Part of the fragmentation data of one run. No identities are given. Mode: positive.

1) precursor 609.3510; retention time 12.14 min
{"msms": [[90.9791, 22], [123.0433, 17], [179.0680, 11], [181.0863, 10], [200.9544, 100], [216.9240, 22], [226.9536, 20], [265.1126, 10], [336.9252, 16], [607.3284, 12]]}

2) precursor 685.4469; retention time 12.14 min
{"msms": [[90.9784, 13], [123.0427, 12], [216.9234, 45], [218.9217, 35], [226.9525, 64], [237.1142, 11], [284.9108, 11], [410.8512, 12], [683.6062, 11], [685.4382, 100]]}

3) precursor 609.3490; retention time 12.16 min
{"msms": [[64.9788, 11], [90.9798, 12], [123.0418, 15], [200.9520, 100], [209.0787, 10], [216.9242, 10], [218.9181, 15], [226.9517, 37], [336.9294, 20], [607.3182, 14]]}

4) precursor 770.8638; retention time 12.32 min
{"msms": [[158.9675, 17], [200.9537, 8], [206.8893, 8], [216.9265, 8], [226.9531, 100], [295.1527, 9], [336.9286, 11], [362.9286, 12], [363.1774, 9], [430.9107, 13]]}

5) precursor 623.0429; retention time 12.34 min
{"msms": [[90.9766, 31], [158.9648, 38], [216.9238, 52], [226.9545, 100], [455.9842, 25], [475.9939, 21], [477.9870, 43], [540.0057, 87], [558.0165, 24], [623.0352, 91]]}

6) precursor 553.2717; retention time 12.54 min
{"msms": [[123.0419, 10], [158.9644, 12], [197.0789, 7], [216.9230, 11], [226.9526, 9], [237.1108, 8], [298.3481, 7], [550.6308, 100], [551.6308, 39], [553.2672, 7]]}

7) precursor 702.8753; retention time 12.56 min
{"msms": [[83.0609, 8], [90.9769, 13], [158.9652, 22], [175.0326, 7], [197.0803, 7], [216.9261, 14], [226.9525, 100], [253.1383, 7], [362.9229, 28], [699.6409, 10]]}

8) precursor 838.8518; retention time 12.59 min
{"msms": [[158.9630, 19], [200.9537, 8], [209.0817, 10], [216.9202, 8], [226.9508, 100], [294.9426, 12], [362.9283, 48], [368.8913, 9], [430.9141, 60], [498.9060, 8]]}

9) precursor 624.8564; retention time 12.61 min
{"msms": [[90.9767, 5], [123.0432, 5], [158.9650, 12], [216.9238, 11], [226.9536, 13], [477.9926, 4], [540.0048, 14], [558.0264, 5], [622.0306, 100], [623.0326, 14]]}

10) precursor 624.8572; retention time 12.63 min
{"msms": [[181.0838, 4], [216.9235, 9], [226.9526, 13], [393.9695, 4], [415.9707, 4], [475.9904, 4], [540.0054, 10], [558.0229, 4], [622.0286, 100], [623.0327, 22]]}

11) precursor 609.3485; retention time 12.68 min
{"msms": [[132.9881, 7], [158.9643, 7], [195.0975, 7], [200.9536, 63], [216.9224, 12], [226.9540, 12], [235.1319, 7], [237.1108, 9], [307.1498, 7], [609.3427, 100]]}

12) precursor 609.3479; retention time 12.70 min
{"msms": [[158.9655, 8], [197.0769, 6], [200.9525, 78], [209.0807, 7], [216.9253, 11], [226.9511, 14], [237.1155, 6], [271.1114, 7], [336.9268, 10], [609.3403, 100]]}

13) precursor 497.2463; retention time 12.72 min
{"msms": [[83.0615, 11], [90.9787, 69], [123.0429, 21], [158.9651, 100], [177.0899, 10], [181.0842, 11], [209.0792, 14], [226.9533, 60], [237.1133, 11], [251.1243, 16]]}

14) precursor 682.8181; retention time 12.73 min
{"msms": [[216.9260, 36], [226.9539, 100], [337.1573, 21], [342.8698, 22], [344.8685, 16], [352.9009, 28], [410.8569, 64], [412.8536, 27], [420.8831, 24], [681.3159, 28]]}

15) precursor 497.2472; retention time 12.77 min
{"msms": [[83.0617, 13], [90.9770, 100], [123.0435, 27], [158.9648, 80], [179.0694, 8], [195.0991, 9], [209.0776, 9], [226.9526, 38], [237.1094, 13], [295.1566, 12]]}

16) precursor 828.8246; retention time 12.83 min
{"msms": [[90.9799, 13], [216.9266, 21], [218.9212, 12], [226.9519, 100], [352.8993, 37], [354.8966, 14], [362.9282, 31], [420.8849, 38], [422.8912, 13], [430.9163, 17]]}

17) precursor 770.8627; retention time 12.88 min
{"msms": [[158.9637, 21], [181.0842, 9], [216.9252, 21], [226.9531, 100], [237.1094, 8], [253.1067, 8], [253.1385, 9], [362.9266, 35], [430.9099, 10], [767.7193, 9]]}

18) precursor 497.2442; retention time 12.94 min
{"msms": [[83.0616, 11], [90.9770, 100], [123.0425, 37], [158.9651, 86], [181.0833, 14], [226.9521, 63], [237.1129, 14], [293.1338, 15], [295.1495, 13], [367.1700, 12]]}

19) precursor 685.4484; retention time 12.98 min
{"msms": [[137.0561, 29], [158.9637, 30], [195.0995, 20], [216.9250, 94], [218.9200, 33], [226.9535, 100], [253.1063, 19], [297.1367, 15], [352.9005, 25], [683.6313, 28]]}

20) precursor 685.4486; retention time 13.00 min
{"msms": [[90.9785, 30], [123.0455, 17], [137.0588, 18], [158.9668, 30], [209.0787, 16], [216.9249, 100], [218.9218, 33], [221.1139, 16], [226.9543, 81], [683.6356, 32]]}

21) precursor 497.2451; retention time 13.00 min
{"msms": [[83.0609, 10], [90.9771, 100], [123.0426, 16], [158.9637, 77], [159.9713, 8], [181.0863, 9], [226.9540, 41], [237.1096, 10], [253.1088, 18], [365.1931, 8]]}

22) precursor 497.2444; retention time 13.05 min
{"msms": [[90.9774, 57], [123.0432, 20], [158.9651, 100], [163.0750, 16], [176.9794, 7], [179.0688, 10], [193.0858, 18], [209.0787, 9], [223.0925, 9], [226.9515, 59]]}

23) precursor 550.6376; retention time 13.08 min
{"msms": [[90.9753, 6], [123.0413, 7], [137.0615, 3], [193.0835, 5], [209.0804, 3], [218.9212, 6], [226.9520, 13], [235.1281, 3], [265.1059, 5], [550.6294, 100]]}

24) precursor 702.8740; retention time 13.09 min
{"msms": [[90.9773, 5], [158.9644, 19], [198.0833, 3], [200.9491, 5], [216.9230, 5], [226.9531, 100], [291.8988, 3], [294.9427, 6], [362.9299, 12], [430.9189, 7]]}

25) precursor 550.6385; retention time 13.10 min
{"msms": [[90.9774, 30], [121.0633, 29], [158.9643, 68], [193.0804, 29], [207.1023, 31], [216.9232, 100], [218.9219, 46], [226.9549, 86], [237.1073, 35], [275.1588, 29]]}

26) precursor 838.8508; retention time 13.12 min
{"msms": [[90.9767, 9], [158.9649, 12], [200.9531, 8], [226.9522, 100], [294.9425, 12], [362.9270, 51], [363.9341, 8], [430.9138, 67], [498.9057, 23], [566.8846, 9]]}

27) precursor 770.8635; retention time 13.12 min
{"msms": [[158.9657, 22], [200.9492, 5], [209.0810, 2], [216.9236, 4], [226.9527, 100], [294.9369, 4], [336.9336, 6], [362.9259, 28], [430.9150, 17], [498.9018, 5]]}

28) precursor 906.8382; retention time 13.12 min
{"msms": [[216.9258, 8], [226.9530, 84], [279.1262, 8], [294.9369, 14], [336.9261, 17], [362.9284, 67], [430.9135, 100], [498.9017, 31], [566.8923, 30], [634.8727, 11]]}

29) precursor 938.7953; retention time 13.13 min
{"msms": [[90.9768, 14], [158.9666, 18], [226.9520, 100], [336.9293, 21], [362.9273, 33], [394.8893, 10], [430.9126, 16], [498.9118, 11], [566.8760, 13], [598.8331, 10]]}

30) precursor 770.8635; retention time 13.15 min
{"msms": [[90.9771, 7], [158.9649, 15], [200.9543, 5], [226.9524, 100], [227.9563, 4], [294.9412, 9], [336.9245, 3], [362.9269, 54], [430.9140, 34], [498.8994, 5]]}

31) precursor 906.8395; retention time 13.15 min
{"msms": [[158.9666, 19], [200.9535, 7], [226.9532, 100], [294.9395, 11], [362.9290, 75], [430.9142, 81], [498.9036, 45], [566.8886, 23], [634.8796, 14], [702.8630, 10]]}

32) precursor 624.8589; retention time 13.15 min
{"msms": [[90.9770, 5], [158.9665, 13], [200.9558, 7], [216.9245, 16], [218.9228, 5], [226.9533, 38], [477.9905, 7], [540.0108, 13], [622.0285, 100], [623.0331, 20]]}

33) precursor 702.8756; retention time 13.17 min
{"msms": [[90.9768, 5], [158.9653, 16], [226.9527, 100], [227.9571, 4], [294.9394, 10], [362.9263, 21], [430.9142, 9], [498.9005, 3]]}

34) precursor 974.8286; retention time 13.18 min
{"msms": [[226.9526, 74], [294.9401, 8], [362.9269, 75], [430.9149, 100], [431.9147, 11], [498.8992, 35], [540.8865, 7], [566.8922, 40], [634.8720, 25], [702.8585, 26]]}

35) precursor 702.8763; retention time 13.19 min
{"msms": [[90.9774, 8], [158.9653, 16], [200.9522, 3], [226.9528, 100], [227.9563, 4], [228.9562, 2], [294.9386, 7], [362.9268, 25], [430.9133, 10], [498.9024, 2]]}

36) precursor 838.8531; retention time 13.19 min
{"msms": [[90.9763, 6], [158.9665, 9], [226.9530, 100], [294.9416, 14], [362.9274, 66], [363.9295, 7], [430.9152, 99], [431.9181, 9], [498.9038, 24], [566.8898, 13]]}

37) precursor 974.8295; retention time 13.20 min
{"msms": [[158.9665, 9], [226.9524, 49], [294.9392, 9], [362.9278, 54], [430.9136, 100], [431.9207, 11], [498.9004, 38], [566.8892, 57], [634.8741, 25], [702.8784, 12]]}

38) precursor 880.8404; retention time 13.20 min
{"msms": [[158.9653, 12], [200.9518, 47], [226.9540, 55], [336.9279, 100], [362.9248, 12], [404.9156, 77], [430.9133, 19], [472.9042, 66], [540.8900, 49], [608.8718, 20]]}

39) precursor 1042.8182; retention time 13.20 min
{"msms": [[158.9623, 10], [226.9533, 99], [362.9303, 48], [430.9147, 100], [498.9020, 59], [566.8898, 56], [634.8763, 50], [640.8268, 10], [702.8600, 36], [770.8553, 18]]}

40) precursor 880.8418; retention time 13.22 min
{"msms": [[200.9521, 25], [226.9520, 36], [336.9286, 93], [362.9258, 14], [404.9121, 63], [430.9138, 9], [472.9008, 100], [540.8914, 49], [608.8774, 26], [676.8565, 11]]}

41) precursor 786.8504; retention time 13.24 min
{"msms": [[158.9664, 20], [174.9521, 12], [200.9523, 33], [226.9526, 100], [242.9382, 21], [308.8894, 19], [310.9311, 45], [378.9160, 46], [446.9012, 20], [514.8898, 22]]}

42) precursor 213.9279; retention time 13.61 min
{"msms": [[72.9390, 5], [84.9603, 17], [90.9039, 100], [92.9033, 34], [118.9100, 7], [131.9302, 30], [149.9430, 6]]}

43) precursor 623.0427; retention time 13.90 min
{"msms": [[393.9712, 15], [413.9797, 12], [415.9724, 11], [455.9884, 19], [457.9849, 9], [475.9935, 16], [477.9896, 42], [540.0071, 100], [541.0092, 9], [558.0162, 29]]}

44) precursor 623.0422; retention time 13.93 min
{"msms": [[331.9530, 9], [393.9718, 19], [413.9791, 14], [415.9749, 13], [455.9901, 18], [475.9918, 20], [477.9898, 41], [540.0069, 100], [541.0088, 12], [558.0178, 34]]}

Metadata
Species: Homo sapiens
Mass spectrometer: maXis
Preparation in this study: Stool extracted overnight at 4 C in 70% methanol with sulfamethoxazole standard, diluted 1:4; Kinetex C18 UPLC, Bruker maxis qTOF, positive mode, data-dependent MS2.
Clinical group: ulcerative colitis
Material: feces
Study: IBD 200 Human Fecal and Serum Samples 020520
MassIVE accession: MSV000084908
